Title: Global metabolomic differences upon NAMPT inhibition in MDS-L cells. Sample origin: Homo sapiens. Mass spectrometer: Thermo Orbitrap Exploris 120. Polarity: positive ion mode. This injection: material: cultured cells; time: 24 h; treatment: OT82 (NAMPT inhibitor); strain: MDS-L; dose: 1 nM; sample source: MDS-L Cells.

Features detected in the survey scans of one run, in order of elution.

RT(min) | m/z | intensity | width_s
2.68 | 136.087 | 5.8e4 | 2
2.68 | 121.966 | 1.6e5 | 25
2.68 | 472.829 | 2.7e4 | 4
2.69 | 450.815 | 4.2e4 | 3
2.69 | 428.802 | 3.3e4 | 3
2.70 | 429.261 | 4.4e4 | 2
2.70 | 118.086 | 9.2e4 | 36
2.70 | 140.068 | 6.8e4 | 29
2.71 | 746.567 | 3.5e4 | 6
2.71 | 169.145 | 2.7e4 | 2
2.71 | 99.055 | 5.0e5 | 2
2.71 | 140.082 | 2.0e5 | 2
2.71 | 123.079 | 1.5e5 | 1
2.71 | 126.103 | 1.5e5 | 4
2.71 | 111.092 | 1.1e5 | 1
2.71 | 112.087 | 8.8e4 | 4
2.71 | 110.071 | 8.5e4 | 9
2.71 | 98.071 | 7.2e4 | 4
2.71 | 95.061 | 6.8e4 | 2
2.71 | 167.129 | 3.4e4 | 4
2.71 | 138.066 | 3.0e4 | 2
2.72 | 828.810 | 3.1e4 | 19
2.73 | 179.093 | 7.9e4 | 2
2.73 | 407.277 | 2.9e4 | 2
2.73 | 167.093 | 2.8e4 | 3
2.73 | 297.240 | 1.8e5 | 2
2.73 | 663.466 | 7.5e4 | 3
2.73 | 702.537 | 6.6e4 | 3
2.74 | 658.511 | 1.4e5 | 3
2.74 | 707.492 | 4.7e4 | 2
2.74 | 376.319 | 3.5e4 | 2
2.74 | 450.322 | 5.3e4 | 2
2.75 | 427.246 | 7.7e4 | 2
2.75 | 99.055 | 3.3e5 | 1
2.75 | 614.484 | 2.2e5 | 3
2.75 | 110.522 | 6.4e4 | 5
2.76 | 145.985 | 1.8e5 | 3
2.76 | 392.314 | 2.7e4 | 2
2.76 | 619.440 | 1.4e5 | 3
2.77 | 615.488 | 8.0e4 | 3
2.77 | 122.071 | 6.1e4 | 4
2.77 | 70.065 | 4.8e4 | 2
2.77 | 140.118 | 3.9e4 | 4
2.77 | 125.107 | 3.6e4 | 4
2.77 | 374.303 | 6.8e4 | 2
2.77 | 598.489 | 2.8e4 | 3
2.78 | 526.432 | 4.7e5 | 3
2.78 | 570.458 | 3.6e5 | 3
2.78 | 575.413 | 2.5e5 | 3
2.78 | 553.257 | 1.1e5 | 3
2.78 | 576.332 | 1.0e5 | 4
2.78 | 784.585 | 2.8e4 | 17
2.78 | 531.387 | 3.4e5 | 3
2.78 | 510.437 | 1.5e5 | 3
2.79 | 99.055 | 4.0e5 | 2
2.79 | 554.463 | 5.7e4 | 3
2.79 | 96.068 | 5.3e4 | 2
2.79 | 107.061 | 4.8e4 | 2
2.79 | 270.978 | 3.9e4 | 46
2.79 | 169.145 | 3.3e4 | 4
2.79 | 161.082 | 3.6e4 | 1
2.79 | 175.098 | 3.0e4 | 2
2.79 | 111.020 | 2.0e5 | 3
2.80 | 438.379 | 4.9e5 | 4
2.80 | 83.061 | 4.5e5 | 2
2.80 | 87.092 | 2.7e5 | 4
2.80 | 466.410 | 2.3e5 | 4
2.80 | 128.118 | 2.2e5 | 4
2.80 | 97.076 | 9.5e4 | 4
2.80 | 112.087 | 8.1e4 | 4
2.80 | 101.035 | 4.0e4 | 5
2.80 | 136.087 | 4.0e4 | 2
2.80 | 138.103 | 4.0e4 | 4
2.80 | 195.123 | 3.4e4 | 4
2.80 | 101.108 | 2.8e4 | 4
2.80 | 377.326 | 1.3e5 | 4
2.80 | 425.288 | 7.1e4 | 2
2.80 | 448.363 | 3.3e4 | 2
2.81 | 379.361 | 1.6e5 | 4
2.81 | 312.259 | 4.0e4 | 4
2.82 | 350.327 | 2.4e5 | 4
2.82 | 333.300 | 6.2e4 | 4
2.82 | 151.096 | 4.2e4 | 3
2.83 | 311.256 | 2.3e5 | 4
2.83 | 750.544 | 3.6e4 | 34
2.83 | 343.787 | 3.2e4 | 8
2.84 | 582.208 | 2.3e5 | 2
2.84 | 101.071 | 1.8e5 | 3
2.84 | 97.076 | 1.4e5 | 2
2.84 | 554.176 | 1.4e5 | 2
2.84 | 153.113 | 1.3e5 | 2
2.84 | 575.106 | 1.1e5 | 2
2.84 | 95.061 | 8.1e4 | 1
2.84 | 155.129 | 7.7e4 | 3
2.84 | 167.129 | 6.9e4 | 3
2.84 | 371.101 | 5.5e4 | 2
2.84 | 108.068 | 5.4e4 | 1
2.84 | 429.261 | 5.2e4 | 1
2.84 | 176.106 | 3.9e4 | 8
2.84 | 111.092 | 2.1e5 | 2
2.84 | 123.079 | 1.7e5 | 4
2.84 | 113.107 | 1.2e5 | 1
2.84 | 109.076 | 3.5e4 | 3
2.84 | 450.379 | 3.4e4 | 2
2.85 | 123.964 | 1.1e5 | 35
2.85 | 158.096 | 1.0e5 | 34
2.85 | 103.956 | 8.5e4 | 27
2.85 | 160.074 | 3.3e4 | 3
2.86 | 163.098 | 1.3e5 | 4
2.86 | 179.093 | 5.4e4 | 4
2.86 | 112.087 | 1.2e5 | 2
2.86 | 125.090 | 3.9e4 | 1
2.86 | 82.053 | 3.8e4 | 1
2.88 | 488.447 | 1.6e5 | 5
2.88 | 460.415 | 5.1e4 | 5
2.88 | 502.293 | 5.0e4 | 8
2.88 | 425.378 | 2.8e4 | 5
2.88 | 465.371 | 1.5e5 | 4
2.91 | 121.966 | 1.5e5 | 15
2.91 | 110.522 | 7.8e4 | 18
2.91 | 145.979 | 3.8e4 | 54
2.92 | 89.507 | 1.7e5 | 23
2.92 | 111.020 | 2.0e5 | 8
2.93 | 441.189 | 2.8e4 | 12
2.93 | 99.055 | 1.5e5 | 1
2.93 | 549.150 | 2.8e4 | 5
2.94 | 628.500 | 5.7e4 | 4
2.94 | 633.455 | 4.2e4 | 4
2.94 | 672.526 | 3.2e4 | 4
2.94 | 584.474 | 1.1e5 | 4
2.94 | 589.429 | 7.1e4 | 4
2.95 | 571.132 | 1.6e5 | 5
2.96 | 540.447 | 1.5e5 | 4
2.96 | 97.076 | 7.5e4 | 2
2.96 | 138.103 | 3.7e4 | 3
2.96 | 749.180 | 3.2e4 | 6
2.96 | 546.406 | 2.7e4 | 4
2.96 | 85.076 | 4.8e5 | 2
2.96 | 113.071 | 4.7e5 | 4
2.96 | 83.061 | 3.2e5 | 1
2.96 | 99.055 | 3.2e5 | 1
2.96 | 87.092 | 1.9e5 | 1
2.96 | 128.118 | 1.9e5 | 3
2.96 | 126.103 | 9.9e4 | 4
2.96 | 111.092 | 9.2e4 | 1
2.96 | 110.071 | 6.6e4 | 3
2.96 | 112.087 | 5.5e4 | 4
2.96 | 107.061 | 5.4e4 | 3
2.96 | 153.113 | 4.7e4 | 5
2.96 | 682.400 | 4.5e4 | 2
2.97 | 111.020 | 1.7e5 | 20
2.97 | 497.425 | 4.5e4 | 4
2.97 | 501.377 | 1.9e5 | 4
2.97 | 545.403 | 9.8e4 | 4
2.97 | 123.964 | 9.0e4 | 18
2.97 | 256.264 | 6.7e4 | 2
2.97 | 524.452 | 4.0e4 | 4
2.97 | 659.324 | 3.9e4 | 2
2.98 | 457.350 | 3.7e5 | 4
2.98 | 179.093 | 5.3e4 | 2
2.99 | 413.324 | 3.3e5 | 4
2.99 | 408.369 | 2.2e5 | 4
2.99 | 496.421 | 1.8e5 | 4
2.99 | 452.395 | 1.6e5 | 4
2.99 | 436.400 | 1.5e5 | 4
2.99 | 140.082 | 1.2e5 | 4
2.99 | 123.079 | 1.2e5 | 5
2.99 | 163.098 | 7.8e4 | 2
2.99 | 391.342 | 3.9e4 | 2
2.99 | 149.082 | 3.0e4 | 3
2.99 | 114.074 | 2.8e4 | 4
3.00 | 393.377 | 5.6e4 | 4
3.00 | 99.092 | 4.3e4 | 4
3.01 | 369.298 | 4.3e5 | 4
3.01 | 392.374 | 2.7e5 | 4
3.01 | 145.170 | 1.5e5 | 34
3.01 | 364.342 | 9.2e4 | 5
3.01 | 480.426 | 5.4e4 | 4
3.02 | 325.271 | 1.1e5 | 3
3.04 | 87.092 | 4.2e5 | 1
3.04 | 83.061 | 3.9e5 | 1
3.04 | 128.118 | 3.4e5 | 1
3.04 | 126.103 | 2.0e5 | 1
3.04 | 123.079 | 2.0e5 | 1
3.04 | 111.092 | 1.9e5 | 1
3.04 | 140.082 | 1.7e5 | 1
3.04 | 113.107 | 1.2e5 | 1
3.04 | 153.113 | 9.7e4 | 1
3.04 | 163.098 | 9.6e4 | 1
3.04 | 110.071 | 9.3e4 | 1
3.04 | 97.076 | 9.3e4 | 1
3.04 | 98.071 | 8.9e4 | 1
3.04 | 99.092 | 7.9e4 | 1
3.04 | 95.061 | 6.7e4 | 1
3.04 | 155.129 | 6.3e4 | 1
3.04 | 167.129 | 5.8e4 | 1
3.04 | 122.071 | 5.7e4 | 1
3.04 | 140.118 | 5.5e4 | 1
3.04 | 107.061 | 5.3e4 | 2
3.04 | 114.103 | 4.8e4 | 1
3.04 | 138.103 | 4.8e4 | 1
3.04 | 96.068 | 4.7e4 | 1
3.04 | 125.107 | 4.5e4 | 1
3.04 | 101.108 | 4.1e4 | 1
3.04 | 154.134 | 3.9e4 | 1
3.04 | 152.118 | 3.4e4 | 3
3.04 | 136.087 | 3.3e4 | 1
3.04 | 151.098 | 3.2e4 | 1
3.04 | 149.082 | 3.0e4 | 1
3.05 | 659.288 | 7.9e4 | 2
3.06 | 682.364 | 8.7e4 | 2
3.06 | 700.314 | 7.0e4 | 2
3.06 | 179.093 | 4.4e4 | 2
3.06 | 167.129 | 4.0e4 | 1
3.06 | 176.106 | 3.5e4 | 2
3.09 | 408.309 | 1.3e5 | 2
3.09 | 226.180 | 3.4e4 | 2
3.09 | 431.384 | 4.8e4 | 2
3.09 | 376.319 | 3.9e4 | 3
3.10 | 594.208 | 1.4e5 | 5
3.10 | 571.132 | 1.4e5 | 5
3.11 | 566.176 | 1.1e5 | 4
3.11 | 549.150 | 4.1e4 | 4
3.11 | 126.103 | 1.5e5 | 3
3.11 | 138.103 | 3.5e4 | 3
3.11 | 101.108 | 3.2e4 | 4
3.11 | 151.098 | 2.7e4 | 4
3.12 | 83.061 | 3.3e5 | 2
3.12 | 87.092 | 2.9e5 | 2
3.12 | 128.118 | 2.2e5 | 3
3.12 | 123.079 | 1.6e5 | 2
3.12 | 140.082 | 1.3e5 | 2
3.12 | 111.092 | 1.2e5 | 2
3.12 | 163.098 | 9.7e4 | 2
3.12 | 112.087 | 8.5e4 | 3
3.12 | 97.076 | 8.4e4 | 2
3.12 | 113.107 | 7.5e4 | 2
3.12 | 153.113 | 6.6e4 | 3
3.12 | 98.071 | 6.3e4 | 3
3.12 | 96.068 | 5.6e4 | 2
3.12 | 95.061 | 5.4e4 | 2
3.12 | 122.071 | 5.1e4 | 3
3.12 | 70.065 | 4.7e4 | 2
3.12 | 107.061 | 4.3e4 | 2
3.12 | 155.129 | 4.1e4 | 3
3.12 | 140.118 | 3.9e4 | 2
3.12 | 114.103 | 3.8e4 | 4
3.12 | 136.087 | 3.8e4 | 2
3.12 | 169.145 | 3.3e4 | 2
3.12 | 154.134 | 2.8e4 | 3
3.12 | 125.107 | 3.3e4 | 3
3.13 | 85.076 | 4.9e5 | 2
3.13 | 103.956 | 8.3e4 | 14
3.14 | 250.178 | 3.3e4 | 69
3.15 | 228.196 | 3.1e4 | 3
3.15 | 408.309 | 7.5e4 | 2
3.17 | 85.076 | 2.9e5 | 3
3.17 | 83.061 | 2.5e5 | 2
3.17 | 114.103 | 3.5e4 | 2
3.20 | 617.119 | 3.9e4 | 4
3.21 | 103.956 | 8.7e4 | 4
3.21 | 612.164 | 2.9e4 | 5
3.22 | 110.522 | 3.9e4 | 4
3.23 | 87.092 | 2.3e5 | 1
3.23 | 112.087 | 8.7e4 | 1
3.23 | 97.076 | 7.2e4 | 4
3.23 | 169.145 | 4.7e4 | 1
3.23 | 154.134 | 3.0e4 | 1
3.25 | 87.092 | 2.2e5 | 1
3.25 | 126.103 | 1.6e5 | 2
3.25 | 111.092 | 1.1e5 | 1
3.25 | 112.087 | 9.8e4 | 5
3.25 | 125.107 | 4.5e4 | 2
3.25 | 70.065 | 4.2e4 | 4
3.25 | 122.071 | 3.7e4 | 2
3.27 | 87.092 | 3.2e5 | 2
3.27 | 123.079 | 3.0e5 | 3
3.27 | 140.082 | 2.4e5 | 3
3.27 | 163.098 | 2.2e5 | 1
3.27 | 97.076 | 1.4e5 | 3
3.27 | 98.071 | 1.3e5 | 3
3.27 | 110.071 | 1.2e5 | 2
3.27 | 95.061 | 1.1e5 | 1
3.27 | 628.195 | 1.1e5 | 2
3.27 | 96.068 | 1.1e5 | 2
3.27 | 107.061 | 9.7e4 | 1
3.27 | 82.048 | 9.1e4 | 84
3.27 | 153.113 | 8.4e4 | 2
3.27 | 649.125 | 7.8e4 | 2
3.27 | 179.093 | 7.4e4 | 5
3.27 | 136.087 | 6.7e4 | 2
3.27 | 160.074 | 5.5e4 | 2
3.27 | 135.079 | 5.3e4 | 2
3.27 | 161.082 | 5.2e4 | 4
3.27 | 138.103 | 5.2e4 | 3
3.27 | 120.056 | 4.9e4 | 1
3.27 | 151.098 | 4.4e4 | 2
3.27 | 202.109 | 4.2e4 | 2
3.27 | 121.064 | 4.1e4 | 2
3.27 | 149.082 | 3.9e4 | 2
3.27 | 74.060 | 3.7e4 | 4
3.27 | 96.056 | 3.7e4 | 2
3.27 | 138.066 | 3.3e4 | 2
3.27 | 109.076 | 3.2e4 | 4
3.27 | 100.040 | 2.8e4 | 2
3.28 | 656.227 | 2.0e5 | 2
3.29 | 110.522 | 3.6e4 | 4
3.30 | 749.180 | 3.1e4 | 16
3.31 | 149.082 | 3.5e4 | 1
3.32 | 111.020 | 1.3e5 | 12
3.33 | 105.954 | 4.9e4 | 60
3.34 | 114.103 | 5.3e4 | 2
3.34 | 155.129 | 4.7e4 | 4
3.34 | 101.108 | 4.5e4 | 2
3.34 | 87.092 | 3.7e5 | 1
3.34 | 128.118 | 3.2e5 | 2
3.34 | 123.079 | 2.9e5 | 2
3.34 | 126.103 | 1.8e5 | 2
3.34 | 140.082 | 1.6e5 | 2
3.34 | 111.092 | 1.4e5 | 1
3.34 | 97.076 | 1.2e5 | 1
3.34 | 163.098 | 1.2e5 | 2
3.34 | 112.087 | 1.1e5 | 2
3.34 | 110.071 | 1.1e5 | 2
3.34 | 95.061 | 1.0e5 | 1
3.34 | 107.061 | 9.3e4 | 1
3.34 | 98.071 | 9.3e4 | 2
3.34 | 113.107 | 9.0e4 | 2
3.34 | 153.113 | 9.0e4 | 2
3.34 | 96.068 | 7.7e4 | 2
3.34 | 108.068 | 7.7e4 | 1
3.34 | 122.071 | 7.0e4 | 2
3.34 | 167.129 | 5.4e4 | 5
3.34 | 136.087 | 5.3e4 | 2
3.34 | 138.103 | 5.1e4 | 2
3.34 | 149.082 | 4.7e4 | 2
3.34 | 125.107 | 4.6e4 | 2
3.34 | 140.118 | 4.4e4 | 2
3.34 | 101.035 | 4.2e4 | 2
3.34 | 82.053 | 4.1e4 | 2
3.34 | 148.087 | 3.7e4 | 2
3.34 | 176.106 | 3.7e4 | 5
3.34 | 135.079 | 3.6e4 | 1
3.34 | 131.082 | 3.2e4 | 2
3.34 | 120.056 | 3.2e4 | 2
3.34 | 109.076 | 3.0e4 | 2
3.34 | 74.060 | 2.8e4 | 1
3.34 | 181.145 | 2.8e4 | 5
3.34 | 129.066 | 2.8e4 | 1
3.34 | 121.064 | 2.7e4 | 4
3.35 | 699.503 | 3.6e4 | 5
3.35 | 174.090 | 3.2e4 | 2
3.35 | 142.134 | 3.0e4 | 2
3.35 | 89.507 | 9.7e4 | 2
3.36 | 103.956 | 8.4e4 | 8
3.36 | 675.423 | 3.7e4 | 5
3.38 | 107.061 | 1.1e5 | 2
3.38 | 114.074 | 3.2e4 | 4
3.38 | 698.500 | 8.9e4 | 4
3.39 | 87.092 | 4.2e5 | 2
3.39 | 99.092 | 7.3e4 | 4
3.39 | 70.065 | 5.9e4 | 3
3.39 | 114.103 | 5.7e4 | 2
3.39 | 169.145 | 4.8e4 | 5
3.39 | 152.118 | 4.7e4 | 2
3.39 | 110.522 | 3.8e4 | 3
3.41 | 83.061 | 3.8e5 | 2
3.42 | 110.522 | 3.3e4 | 2
3.44 | 110.522 | 3.1e4 | 1
3.45 | 83.061 | 4.2e5 | 3
3.45 | 87.092 | 3.1e5 | 3
3.45 | 126.103 | 1.6e5 | 3
3.45 | 179.093 | 6.1e4 | 2
3.45 | 161.082 | 5.7e4 | 2
3.45 | 151.098 | 4.7e4 | 2
3.45 | 160.074 | 4.3e4 | 2
3.45 | 202.109 | 3.5e4 | 2
3.45 | 167.093 | 3.5e4 | 2
3.45 | 175.098 | 2.8e4 | 1
3.45 | 123.079 | 1.8e5 | 2
3.45 | 621.311 | 1.7e5 | 2
3.45 | 95.061 | 6.7e4 | 2
3.45 | 711.281 | 4.0e4 | 2
3.46 | 638.338 | 3.1e5 | 2
3.46 | 684.319 | 1.4e5 | 3
3.46 | 97.076 | 1.3e5 | 3
3.46 | 111.092 | 1.2e5 | 2
3.46 | 694.400 | 9.1e4 | 3
3.46 | 113.107 | 8.3e4 | 2
3.46 | 98.071 | 7.9e4 | 3
3.46 | 107.061 | 6.4e4 | 3
3.46 | 659.267 | 6.7e4 | 3
3.47 | 110.522 | 3.5e4 | 2
3.48 | 145.170 | 1.3e5 | 15
3.48 | 726.531 | 5.2e4 | 7
3.48 | 703.455 | 3.0e4 | 7
3.49 | 560.502 | 7.3e4 | 9
3.49 | 110.522 | 3.9e4 | 4
3.50 | 121.966 | 1.7e5 | 4
3.51 | 145.170 | 1.3e5 | 2
